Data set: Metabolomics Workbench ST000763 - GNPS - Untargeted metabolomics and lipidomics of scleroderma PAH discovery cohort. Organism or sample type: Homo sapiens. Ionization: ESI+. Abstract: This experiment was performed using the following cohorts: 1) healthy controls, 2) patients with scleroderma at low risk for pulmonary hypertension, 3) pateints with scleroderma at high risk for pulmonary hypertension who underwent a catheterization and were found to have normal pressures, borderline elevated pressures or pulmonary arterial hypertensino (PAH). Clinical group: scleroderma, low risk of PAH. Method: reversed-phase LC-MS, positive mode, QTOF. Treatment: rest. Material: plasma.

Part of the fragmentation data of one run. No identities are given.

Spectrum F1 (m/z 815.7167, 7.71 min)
• 184.074 → 999
• 185.077 → 397
• 186.078 → 149
• 797.682 → 103
• 813.084 → 41

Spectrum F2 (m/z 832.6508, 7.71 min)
• 184.074 → 62
• 282.276 → 7
• 386.285 → 10
• 447.339 → 14
• 517.860 → 8
• 612.607 → 46
• 630.614 → 27
• 634.618 → 12
• 649.503 → 11
• 649.527 → 14
• 652.627 → 75
• 670.640 → 115
• 691.592 → 17
• 691.617 → 13
• 766.527 → 8
• 773.507 → 37
• 774.639 → 194
• 803.114 → 31
• 803.173 → 8
• 832.659 → 999

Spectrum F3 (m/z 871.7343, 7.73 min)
• 184.073 → 155
• 813.684 → 999
• 871.739 → 176

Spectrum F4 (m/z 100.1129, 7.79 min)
• 53.042 → 34
• 55.058 → 999
• 83.088 → 702
• 100.115 → 624

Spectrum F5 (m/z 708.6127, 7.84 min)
• 83.088 → 14
• 88.114 → 7
• 100.114 → 178
• 140.068 → 9
• 495.254 → 6
• 495.272 → 22
• 551.330 → 42
• 593.523 → 10
• 593.548 → 18
• 607.395 → 38
• 658.419 → 6
• 663.453 → 87
• 667.233 → 30
• 667.259 → 6
• 708.612 → 999

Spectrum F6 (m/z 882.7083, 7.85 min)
• 184.074 → 93
• 464.343 → 59
• 824.652 → 999
• 882.703 → 184

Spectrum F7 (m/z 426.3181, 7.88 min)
• 93.069 → 10
• 100.113 → 286
• 102.130 → 10
• 136.929 → 12
• 162.948 → 157
• 162.965 → 20
• 166.062 → 18
• 184.075 → 46
• 222.022 → 75
• 262.257 → 83
• 264.278 → 22
• 345.203 → 13
• 417.315 → 161
• 417.336 → 21
• 426.318 → 999

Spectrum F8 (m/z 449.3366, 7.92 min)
• 59.064 → 999
• 84.084 → 45
• 366.169 → 94
• 366.184 → 31
• 411.329 → 33
• 419.315 → 134
• 419.792 → 67
• 419.810 → 67
• 420.321 → 360

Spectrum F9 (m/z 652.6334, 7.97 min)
• 59.063 → 97
• 263.241 → 56
• 337.276 → 41
• 353.272 → 51
• 355.284 → 999
• 379.285 → 94
• 381.300 → 222
• 407.312 → 279
• 409.332 → 72
• 435.346 → 472
• 463.378 → 186
• 465.386 → 56
• 491.406 → 161
• 519.442 → 344
• 547.471 → 407
• 553.574 → 78
• 575.500 → 70
• 603.540 → 49
• 617.533 → 42
• 634.612 → 45
• 635.515 → 74
• 652.632 → 598

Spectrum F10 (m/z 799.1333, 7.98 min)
• 184.071 → 999
• 278.290 → 123
• 618.603 → 122
• 618.640 → 244
• 780.662 → 274
• 780.681 → 755

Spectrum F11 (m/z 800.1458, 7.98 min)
• 184.074 → 999
• 279.288 → 78
• 618.517 → 58
• 748.098 → 64
• 781.676 → 196
• 800.156 → 99

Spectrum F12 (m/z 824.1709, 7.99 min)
• 640.599 → 783
• 641.598 → 87
• 764.592 → 999
• 765.594 → 193
• 824.167 → 70

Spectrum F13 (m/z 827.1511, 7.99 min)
• 125.000 → 32
• 184.073 → 605
• 345.995 → 19
• 613.618 → 38
• 618.625 → 61
• 640.598 → 52
• 641.595 → 52
• 642.604 → 79
• 643.608 → 90
• 685.612 → 20
• 766.614 → 43
• 767.594 → 165
• 767.622 → 64
• 797.590 → 66
• 797.637 → 58
• 823.671 → 30
• 827.152 → 999

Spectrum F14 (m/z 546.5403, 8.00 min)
• 89.061 → 70
• 89.065 → 14
• 100.112 → 37
• 133.091 → 76
• 151.097 → 316
• 333.301 → 107
• 529.383 → 68
• 546.542 → 999

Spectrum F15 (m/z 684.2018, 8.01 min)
• 147.066 → 15
• 207.032 → 32
• 221.085 → 57
• 267.000 → 24
• 281.052 → 33
• 295.106 → 13
• 341.019 → 204
• 355.071 → 120
• 400.987 → 25
• 429.089 → 306
• 489.054 → 11
• 684.202 → 999

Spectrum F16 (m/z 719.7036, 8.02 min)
• 236.240 → 46
• 262.253 → 172
• 264.265 → 46
• 280.264 → 34
• 321.209 → 359
• 377.235 → 43
• 584.575 → 78
• 602.586 → 999
• 620.596 → 359
• 659.490 → 402
• 719.697 → 217

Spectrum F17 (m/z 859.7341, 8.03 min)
• 184.073 → 194
• 801.682 → 999

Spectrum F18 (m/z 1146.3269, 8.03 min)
• 221.085 → 12
• 267.000 → 13
• 281.053 → 32
• 295.099 → 8
• 297.084 → 9
• 341.022 → 30
• 355.071 → 135
• 371.101 → 125
• 429.090 → 121
• 445.124 → 95
• 503.105 → 27
• 503.123 → 14
• 519.135 → 19
• 577.133 → 6
• 593.156 → 6
• 741.206 → 6
• 815.208 → 7
• 873.227 → 10
• 889.268 → 6
• 1095.253 → 22
• 1111.291 → 101
• 1146.327 → 999

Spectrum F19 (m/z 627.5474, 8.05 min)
• 313.275 → 9
• 327.290 → 75
• 328.293 → 115
• 339.290 → 85
• 340.294 → 104
• 341.301 → 11
• 345.297 → 13
• 592.537 → 285
• 610.556 → 20
• 627.554 → 999

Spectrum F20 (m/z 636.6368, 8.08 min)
• 59.063 → 70
• 264.269 → 420
• 282.278 → 73
• 337.270 → 70
• 339.290 → 144
• 537.535 → 139
• 600.602 → 127
• 601.517 → 225
• 618.615 → 999
• 619.535 → 31
• 619.624 → 67
• 636.637 → 806

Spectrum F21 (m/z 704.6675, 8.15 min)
• 59.065 → 93
• 184.073 → 151
• 185.080 → 29
• 369.353 → 11
• 407.307 → 14
• 407.326 → 25
• 409.334 → 87
• 433.331 → 14
• 435.336 → 12
• 461.356 → 23
• 487.368 → 15
• 489.389 → 36
• 515.411 → 29
• 517.408 → 16
• 543.441 → 38
• 571.476 → 14
• 605.611 → 86
• 628.602 → 25
• 686.552 → 9
• 687.564 → 23
• 687.581 → 9
• 704.665 → 999

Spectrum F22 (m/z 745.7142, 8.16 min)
• 262.254 → 134
• 264.267 → 46
• 610.592 → 96
• 628.600 → 999
• 646.614 → 302
• 745.716 → 280

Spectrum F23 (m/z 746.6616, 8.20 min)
• 59.062 → 59
• 100.112 → 379
• 184.073 → 859
• 262.248 → 54
• 264.265 → 48
• 282.275 → 96
• 549.500 → 123
• 605.506 → 79
• 605.548 → 524
• 628.617 → 61
• 629.604 → 401
• 647.614 → 238
• 728.677 → 44
• 746.673 → 999

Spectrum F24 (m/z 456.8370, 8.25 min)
• 162.951 → 45
• 264.270 → 142
• 308.211 → 31
• 406.333 → 35
• 418.310 → 98
• 418.324 → 158
• 418.830 → 36
• 426.810 → 72
• 426.822 → 151
• 427.324 → 999
• 427.826 → 172
• 456.842 → 267

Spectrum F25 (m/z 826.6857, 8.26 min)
• 184.074 → 317
• 654.612 → 107
• 778.610 → 283
• 797.144 → 35
• 815.700 → 999
• 816.705 → 49

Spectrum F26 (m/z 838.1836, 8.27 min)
• 654.614 → 687
• 655.616 → 134
• 778.606 → 999
• 779.608 → 327
• 838.179 → 250

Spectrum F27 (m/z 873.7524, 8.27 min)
• 184.073 → 167
• 786.597 → 30
• 815.698 → 999
• 873.744 → 196

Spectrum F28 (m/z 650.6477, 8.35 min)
• 264.267 → 271
• 265.271 → 80
• 266.275 → 39
• 282.281 → 40
• 614.613 → 132
• 615.535 → 34
• 632.629 → 999
• 650.639 → 589

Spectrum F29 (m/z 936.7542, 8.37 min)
• 184.072 → 53
• 851.699 → 139
• 878.697 → 999
• 936.744 → 391

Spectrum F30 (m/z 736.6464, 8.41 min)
• 88.114 → 125
• 89.116 → 18
• 100.113 → 165
• 264.269 → 55
• 265.273 → 32
• 336.185 → 17
• 369.347 → 12
• 431.276 → 17
• 613.610 → 43
• 630.616 → 64
• 631.619 → 403
• 648.638 → 12
• 649.632 → 125
• 676.487 → 42
• 692.585 → 14
• 701.574 → 58
• 736.640 → 999

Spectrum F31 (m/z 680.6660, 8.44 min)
• 59.063 → 179
• 263.238 → 71
• 381.300 → 327
• 383.315 → 944
• 407.316 → 923
• 409.332 → 371
• 435.344 → 339
• 437.361 → 88
• 463.378 → 90
• 491.410 → 82
• 493.421 → 36
• 519.440 → 76
• 547.471 → 311
• 575.503 → 999
• 580.602 → 34
• 581.606 → 90
• 604.601 → 43
• 663.456 → 131
• 663.548 → 44
• 680.657 → 549

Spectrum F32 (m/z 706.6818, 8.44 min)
• 59.064 → 116
• 184.073 → 8
• 264.268 → 13
• 409.329 → 46
• 435.346 → 26
• 463.378 → 30
• 465.394 → 5
• 491.409 → 19
• 517.421 → 15
• 519.438 → 14
• 522.452 → 7
• 545.454 → 16
• 573.495 → 15
• 607.623 → 7
• 630.616 → 35
• 689.565 → 10
• 706.679 → 999

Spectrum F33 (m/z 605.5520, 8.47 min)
• 95.089 → 17
• 224.238 → 43
• 225.234 → 27
• 236.238 → 444
• 237.241 → 301
• 251.257 → 43
• 253.275 → 23
• 254.248 → 73
• 255.252 → 65
• 264.268 → 79
• 265.251 → 37
• 265.273 → 57
• 267.269 → 40
• 279.116 → 42
• 282.285 → 16
• 283.287 → 20
• 335.176 → 78
• 575.586 → 45
• 575.600 → 35
• 587.597 → 222
• 603.689 → 26
• 605.556 → 999

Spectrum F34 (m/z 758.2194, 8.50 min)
• 147.065 → 20
• 207.032 → 17
• 221.084 → 38
• 266.999 → 9
• 281.052 → 195
• 295.104 → 10
• 326.966 → 17
• 341.019 → 88
• 355.070 → 59
• 415.037 → 60
• 429.089 → 106
• 503.107 → 146
• 741.190 → 7
• 755.797 → 7
• 758.221 → 999

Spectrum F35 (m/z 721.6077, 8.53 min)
• 59.063 → 173
• 74.097 → 46
• 100.114 → 18
• 184.075 → 30
• 236.235 → 37
• 262.254 → 61
• 264.271 → 32
• 278.288 → 13
• 296.299 → 15
• 314.138 → 9
• 368.379 → 10
• 451.219 → 29
• 580.544 → 207
• 604.598 → 151
• 606.565 → 45
• 612.591 → 17
• 622.614 → 92
• 630.618 → 236
• 634.638 → 35
• 648.621 → 110
• 703.574 → 9
• 721.601 → 999

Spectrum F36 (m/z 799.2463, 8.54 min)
• 59.065 → 100
• 184.075 → 57
• 391.289 → 11
• 670.591 → 14
• 760.565 → 34
• 769.173 → 38
• 782.565 → 23
• 799.250 → 999

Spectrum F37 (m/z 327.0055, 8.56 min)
• 77.039 → 40
• 98.986 → 999
• 152.062 → 166
• 153.076 → 128
• 174.992 → 749
• 215.025 → 118
• 233.039 → 88
• 251.003 → 686
• 251.042 → 73
• 310.241 → 81
• 327.002 → 514

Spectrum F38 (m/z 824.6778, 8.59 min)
• 100.113 → 247
• 184.075 → 194
• 448.340 → 60
• 641.603 → 145
• 739.582 → 51
• 764.599 → 999
• 765.594 → 350

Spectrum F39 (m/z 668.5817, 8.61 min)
• 264.269 → 68
• 265.272 → 57
• 282.278 → 82
• 300.290 → 59
• 318.300 → 37
• 395.316 → 40
• 409.327 → 30
• 563.507 → 51
• 632.630 → 168
• 633.581 → 33
• 650.641 → 999
• 668.580 → 139

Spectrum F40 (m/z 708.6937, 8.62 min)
• 59.063 → 79
• 411.346 → 97
• 412.353 → 141
• 413.358 → 81
• 433.330 → 43
• 434.333 → 130
• 435.333 → 65
• 437.352 → 57
• 547.474 → 56
• 548.481 → 84
• 549.478 → 222
• 575.473 → 52
• 575.500 → 133
• 577.518 → 41
• 603.529 → 61
• 607.396 → 50
• 645.637 → 69
• 663.450 → 109
• 663.653 → 67
• 690.639 → 54
• 691.582 → 71
• 708.695 → 999

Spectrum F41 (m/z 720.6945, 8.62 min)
• 59.063 → 56
• 88.114 → 11
• 100.111 → 12
• 184.077 → 21
• 317.216 → 13
• 335.221 → 12
• 369.348 → 64
• 475.363 → 10
• 579.530 → 232
• 601.599 → 9
• 605.547 → 27
• 618.627 → 28
• 619.603 → 18
• 619.625 → 51
• 621.619 → 21
• 621.648 → 9
• 633.616 → 23
• 644.608 → 11
• 644.631 → 16
• 660.618 → 13
• 703.571 → 32
• 720.695 → 999

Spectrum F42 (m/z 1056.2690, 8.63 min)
• 207.031 → 6
• 223.069 → 8
• 266.992 → 9
• 281.050 → 33
• 297.082 → 26
• 341.014 → 44
• 355.072 → 125
• 371.102 → 134
• 429.089 → 65
• 445.119 → 112
• 503.104 → 10
• 519.136 → 12
• 973.009 → 11
• 996.623 → 9
• 1056.272 → 999

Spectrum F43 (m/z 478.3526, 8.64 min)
• 88.077 → 141
• 88.114 → 999

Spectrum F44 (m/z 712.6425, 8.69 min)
• 74.098 → 101
• 88.114 → 14
• 100.115 → 7
• 156.138 → 7
• 357.312 → 5
• 395.281 → 8
• 413.303 → 11
• 455.328 → 6
• 456.301 → 23
• 576.496 → 7
• 677.591 → 11
• 694.533 → 11
• 694.650 → 14
• 695.586 → 29
• 712.640 → 999

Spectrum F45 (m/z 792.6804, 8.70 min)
• 88.075 → 197
• 88.114 → 999
• 100.112 → 94
• 184.074 → 512
• 186.075 → 86
• 369.349 → 237
• 493.376 → 140
• 501.394 → 387
• 505.426 → 106
• 519.408 → 143
• 525.395 → 499
• 569.459 → 338
• 607.561 → 191
• 651.531 → 994
• 651.560 → 241
• 661.542 → 202
• 733.525 → 341
• 734.600 → 128
• 757.596 → 130
• 774.542 → 131
• 775.601 → 263
• 775.636 → 88

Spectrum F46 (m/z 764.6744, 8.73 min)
• 83.087 → 14
• 100.114 → 264
• 579.536 → 31
• 665.662 → 13
• 764.675 → 999

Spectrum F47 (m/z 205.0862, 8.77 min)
• 63.930 → 102
• 78.949 → 226
• 84.998 → 352
• 103.013 → 388
• 110.955 → 402
• 119.978 → 488
• 122.944 → 706
• 127.955 → 576
• 163.965 → 571
• 163.981 → 163
• 169.966 → 498
• 170.963 → 999
• 187.994 → 349
• 205.083 → 547

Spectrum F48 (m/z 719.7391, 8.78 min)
• 161.134 → 60
• 162.137 → 32
• 445.331 → 94
• 446.334 → 126
• 473.360 → 96
• 474.364 → 211
• 495.439 → 451
• 496.444 → 999
• 501.390 → 67
• 502.397 → 167
• 602.618 → 66
• 620.633 → 413
• 719.741 → 98

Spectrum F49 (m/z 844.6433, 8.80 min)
• 161.132 → 23
• 184.074 → 47
• 263.167 → 10
• 293.226 → 6
• 311.243 → 9
• 499.378 → 133
• 523.374 → 39
• 525.400 → 13
• 547.383 → 5
• 549.397 → 9
• 573.394 → 29
• 621.490 → 147
• 623.510 → 14
• 757.561 → 10
• 786.598 → 14
• 827.616 → 34
• 827.657 → 18
• 844.643 → 999

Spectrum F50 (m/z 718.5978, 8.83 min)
• 161.133 → 25
• 184.073 → 42
• 264.268 → 17
• 282.284 → 48
• 308.298 → 29
• 337.270 → 28
• 339.284 → 78
• 445.335 → 135
• 473.355 → 74
• 495.437 → 467
• 501.396 → 84
• 529.420 → 33
• 551.506 → 17
• 577.521 → 71
• 611.246 → 40
• 683.593 → 40
• 713.579 → 82
• 718.591 → 999

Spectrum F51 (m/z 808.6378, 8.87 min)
• 184.074 → 141
• 432.355 → 94
• 493.428 → 71
• 495.439 → 47
• 509.419 → 84
• 521.456 → 108
• 523.471 → 51
• 535.435 → 129
• 537.453 → 99
• 549.486 → 66
• 563.467 → 167
• 565.482 → 58
• 591.495 → 77
• 625.524 → 54
• 748.612 → 999
• 749.506 → 54
• 791.679 → 74

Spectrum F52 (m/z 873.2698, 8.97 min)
• 59.064 → 64
• 184.073 → 43
• 785.592 → 8
• 786.587 → 29
• 786.617 → 6
• 870.480 → 8
• 873.267 → 999

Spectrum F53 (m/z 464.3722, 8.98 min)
• 74.099 → 999
• 88.117 → 34
• 100.112 → 40
• 155.120 → 40
• 222.110 → 47
• 338.210 → 59
• 343.022 → 44
• 377.218 → 108
• 381.210 → 47
• 381.241 → 31
• 431.072 → 66
• 447.116 → 109
• 464.379 → 999

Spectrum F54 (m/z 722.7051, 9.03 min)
• 59.064 → 67
• 423.347 → 307
• 425.363 → 999
• 435.348 → 81
• 437.363 → 162
• 449.363 → 634
• 451.378 → 233
• 463.378 → 381
• 465.395 → 94
• 477.394 → 217
• 491.409 → 81
• 505.423 → 87
• 521.453 → 106
• 533.455 → 104
• 535.471 → 183
• 547.473 → 157
• 549.488 → 110
• 561.486 → 309
• 575.502 → 626
• 589.519 → 152
• 623.651 → 157
• 722.708 → 455

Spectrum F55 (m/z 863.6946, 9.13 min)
• 59.064 → 64
• 253.215 → 40
• 547.474 → 128
• 548.476 → 136
• 549.487 → 93
• 550.489 → 144
• 552.508 → 45
• 563.464 → 364
• 564.468 → 747
• 565.481 → 355
• 566.485 → 806
• 575.500 → 472
• 576.505 → 999
• 589.483 → 344
• 590.486 → 849
• 591.499 → 273
• 592.500 → 580
• 604.535 → 65
• 617.512 → 95
• 618.516 → 199
• 828.716 → 59
• 846.723 → 226

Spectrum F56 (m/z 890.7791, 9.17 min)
• 261.220 → 17
• 573.486 → 114
• 575.501 → 140
• 577.514 → 55
• 589.485 → 20
• 590.486 → 51
• 591.492 → 76
• 592.497 → 49
• 593.507 → 64
• 599.500 → 112
• 601.519 → 100
• 602.521 → 43
• 603.528 → 59
• 617.506 → 19
• 837.731 → 26
• 855.742 → 442
• 873.749 → 51
• 890.776 → 999

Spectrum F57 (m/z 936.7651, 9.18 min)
• 184.073 → 9
• 575.505 → 53
• 589.480 → 16
• 591.499 → 107
• 597.494 → 12
• 599.494 → 24
• 601.506 → 11
• 601.536 → 19
• 615.500 → 40
• 616.508 → 9
• 623.525 → 13
• 625.514 → 16
• 637.481 → 48
• 639.497 → 18
• 649.522 → 32
• 663.493 → 47
• 665.503 → 22
• 876.559 → 15
• 901.726 → 36
• 901.777 → 18
• 919.728 → 160
• 936.759 → 999

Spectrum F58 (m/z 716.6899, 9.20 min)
• 59.063 → 196
• 460.350 → 9
• 714.408 → 8
• 716.691 → 999

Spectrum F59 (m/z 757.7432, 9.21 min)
• 83.087 → 36
• 100.114 → 552
• 337.243 → 30
• 338.248 → 24
• 697.589 → 81
• 757.742 → 999

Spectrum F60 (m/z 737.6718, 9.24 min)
• 436.351 → 72
• 437.362 → 400
• 438.364 → 626
• 439.376 → 531
• 440.381 → 764
• 463.377 → 596
• 464.381 → 999
• 465.394 → 185
• 466.397 → 343
• 468.412 → 78
• 491.406 → 89
• 492.412 → 242
• 494.431 → 80
• 522.462 → 126
• 548.475 → 182
• 549.486 → 177
• 550.489 → 602
• 575.501 → 203
• 576.505 → 816
• 578.523 → 77
• 604.537 → 350
• 720.625 → 78
